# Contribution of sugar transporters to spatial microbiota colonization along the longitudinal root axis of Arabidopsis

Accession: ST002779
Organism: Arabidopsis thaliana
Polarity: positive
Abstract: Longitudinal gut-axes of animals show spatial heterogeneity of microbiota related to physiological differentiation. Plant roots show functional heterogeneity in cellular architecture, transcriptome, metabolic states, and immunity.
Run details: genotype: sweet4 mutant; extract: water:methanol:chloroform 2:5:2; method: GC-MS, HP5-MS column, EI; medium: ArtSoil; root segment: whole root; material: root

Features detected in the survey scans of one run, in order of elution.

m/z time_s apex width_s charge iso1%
295.1 698 5.0e3 2 - -
267.0 698 2.2e3 3 - -
219.1 698 6.4e3 2 - -
159.0 699 2.2e3 2 - -
83.0 700 4.1e3 2 - -
115.0 701 4.6e3 2 - -
244.0 701 2.6e3 2 - -
130.1 701 1.0e4 3 - -
232.0 701 3.1e3 2 1 28
220.0 701 5.3e3 2 - -
205.1 701 4.5e3 2 - -
362.1 701 4.1e3 1 - -
292.1 702 8.1e3 2 - -
293.1 702 2.9e3 2 - -
204.0 702 4.3e3 2 - -
383.1 704 3.8e3 2 1 35
169.1 704 7.5e3 2 - -
83.1 704 3.1e3 2 - -
201.0 704 2.3e3 2 - -
247.0 705 3.0e3 2 1 26
129.0 705 6.2e3 2 - -
156.0 705 3.8e3 3 - -
114.0 705 2.3e3 2 - -
257.0 705 3.2e3 2 - -
304.1 705 2.8e3 2 1 25
288.0 705 2.7e3 2 1 26
157.0 705 2.2e3 3 - -
198.0 706 5.2e3 2 - -
100.0 706 4.0e3 2 - -
184.0 707 6.1e3 4 - -
70.1 707 5.2e3 2 - -
224.0 707 3.4e3 2 - -
363.1 707 2.0e4 2 1 21
110.0 707 4.6e3 2 - -
84.0 708 1.1e4 2 - -
132.0 708 7.6e3 2 - -
134.0 708 7.3e3 60 - -
146.1 708 7.2e3 3 - -
103.0 708 7.1e3 3 - -
118.0 708 3.3e3 2 - -
159.0 708 2.5e3 2 - -
250.1 708 1.1e4 2 1 19
91.1 708 9.2e3 2 - -
105.0 708 7.1e3 2 - -
102.0 708 4.2e3 2 - -
104.0 708 4.0e3 2 - -
116.0 708 2.8e3 2 - -
144.0 709 2.4e3 2 - -
117.0 709 5.4e3 3 - -
83.1 709 2.3e3 3 - -
153.0 709 3.0e3 2 - -
71.1 713 5.4e3 2 - -
85.1 713 4.5e3 2 - -
116.0 716 1.1e4 2 - -
130.0 716 9.3e3 3 - -
100.0 716 3.6e3 2 - -
118.0 716 3.4e3 2 - -
141.0 716 2.5e3 2 - -
128.0 716 2.4e3 2 - -
233.0 716 2.3e3 2 - -
244.0 716 2.2e3 2 - -
117.0 716 1.9e4 2 - -
205.1 716 1.9e4 2 1 23
234.1 716 1.2e4 2 1 25
231.1 716 4.8e3 2 - -
143.0 716 2.8e3 3 - -
157.0 716 2.7e3 3 - -
191.0 716 5.5e3 2 - -
221.0 716 2.2e3 3 - -
218.1 717 5.3e3 2 - -
217.1 717 1.0e4 2 - -
155.0 718 2.9e3 3 - -
129.0 719 3.7e3 7 - -
211.0 719 1.3e4 4 1 16
227.0 719 3.5e3 3 - -
283.0 720 5.1e3 4 1 21
157.0 721 5.0e3 3 - -
156.1 722 1.1e4 2 - -
254.0 722 3.8e3 2 - -
327.1 723 6.9e3 2 1 36
179.0 723 2.9e3 2 - -
295.1 724 2.3e3 2 1 34
244.0 725 2.6e3 4 - -
217.1 725 1.4e4 2 1 22
159.0 727 4.7e3 2 - -
186.0 728 2.7e3 2 - -
170.0 728 2.6e3 1 - -
143.0 728 2.2e3 2 - -
142.1 728 8.7e3 2 - -
70.0 728 3.6e3 2 - -
83.0 730 2.5e3 2 - -
221.1 731 7.7e3 2 1 24
174.1 731 6.6e3 2 - -
101.0 731 5.8e3 3 - -
203.1 731 5.2e3 2 - -
214.0 731 4.4e3 2 - -
220.1 731 3.5e3 2 - -
116.0 731 3.1e3 2 - -
363.2 731 2.0e4 2 1 30
204.1 731 1.9e4 2 1 25
133.0 731 1.8e4 2 - -
258.1 731 1.7e4 2 1 25
130.0 731 1.2e4 2 - -
140.0 731 9.7e3 2 - -
245.2 731 9.0e3 2 - -
320.1 731 8.1e3 2 - -
274.1 731 7.9e3 2 1 25
219.1 731 7.5e3 2 - -
115.0 731 6.9e3 2 - -
132.0 731 6.6e3 2 - -
72.1 731 6.4e3 2 - -
117.0 731 6.1e3 2 - -
114.0 731 5.9e3 2 - -
113.0 731 5.3e3 2 - -
202.1 731 4.9e3 2 - -
150.1 731 3.4e3 2 - -
216.0 731 3.2e3 2 - -
102.0 731 3.0e3 2 - -
244.1 731 2.9e3 2 - -
112.0 731 2.9e3 2 - -
172.0 731 2.8e3 2 - -
119.0 731 2.7e3 2 - -
135.0 731 2.6e3 3 - -
98.0 731 2.3e3 2 - -
141.0 731 2.3e3 2 - -
159.0 731 3.2e3 2 - -
321.1 731 3.2e3 2 - -
155.1 731 2.7e3 2 - -
99.0 731 2.7e3 2 - -
189.0 731 2.6e3 3 - -
154.0 731 2.2e3 2 - -
217.1 731 1.1e4 2 - -
190.0 731 2.6e3 2 - -
188.0 732 2.3e3 4 - -
146.1 732 4.9e3 2 - -
201.0 732 2.2e3 2 - -
193.0 733 5.6e3 2 1 19
267.1 733 1.0e4 2 1 26
223.1 733 7.8e3 2 1 24
263.1 733 3.5e3 2 - -
282.1 733 2.9e3 2 - -
262.1 734 1.1e4 2 - -
217.1 735 5.3e3 4 - -
170.0 736 2.9e3 2 - -
97.0 736 4.0e3 2 - -
81.0 736 3.3e3 2 - -
218.1 737 1.9e4 2 1 24
61.0 737 1.3e4 2 - -
192.1 737 1.3e4 2 - -
108.0 737 4.1e3 2 - -
82.1 737 4.0e3 2 - -
100.0 737 3.4e3 3 - -
94.1 737 3.2e3 2 - -
95.0 737 2.7e3 2 - -
96.1 737 2.0e4 2 - -
138.1 737 8.4e3 2 1 12
185.1 737 7.4e3 2 1 18
110.1 737 7.4e3 2 - -
83.0 737 6.3e3 2 - -
122.0 737 2.8e3 2 - -
80.0 737 3.4e3 3 - -
136.1 737 2.9e3 2 - -
67.0 737 2.8e3 3 - -
93.0 737 2.2e3 3 - -
216.0 738 2.8e3 2 - -
231.1 738 6.1e3 2 1 27
188.1 740 5.6e3 2 - -
218.1 740 2.4e3 2 - -
217.1 740 5.7e3 2 - -
333.1 741 3.2e3 2 1 32
86.0 741 2.6e3 2 - -
174.1 741 1.7e4 2 - -
204.0 741 5.7e3 2 - -
197.0 741 3.4e3 2 - -
175.1 741 4.3e3 3 - -
286.1 741 2.3e3 2 - -
377.1 742 5.9e3 2 1 18
285.0 742 2.4e3 2 - -
397.2 742 6.8e3 2 1 32
246.1 743 2.2e3 2 1 27
117.0 743 1.0e4 2 - -
129.0 743 5.5e3 3 - -
132.0 743 4.3e3 2 - -
257.2 743 9.8e3 2 1 27
145.0 743 2.7e3 2 - -
283.0 744 2.9e3 3 - -
211.0 745 4.5e3 3 1 20
214.2 746 5.5e3 2 1 26
189.0 748 5.8e3 2 - -
326.1 748 7.4e3 2 - -
271.0 749 5.2e3 2 1 22
327.0 750 8.2e3 3 1 33
207.0 750 7.8e3 3 1 20
265.0 750 2.2e3 2 - -
415.1 750 1.1e4 2 1 42
267.0 750 9.4e3 2 1 26
384.9 750 5.0e3 2 1 38
339.0 750 2.7e3 2 - -
399.0 750 2.6e3 2 - -
157.0 750 2.2e3 2 - -
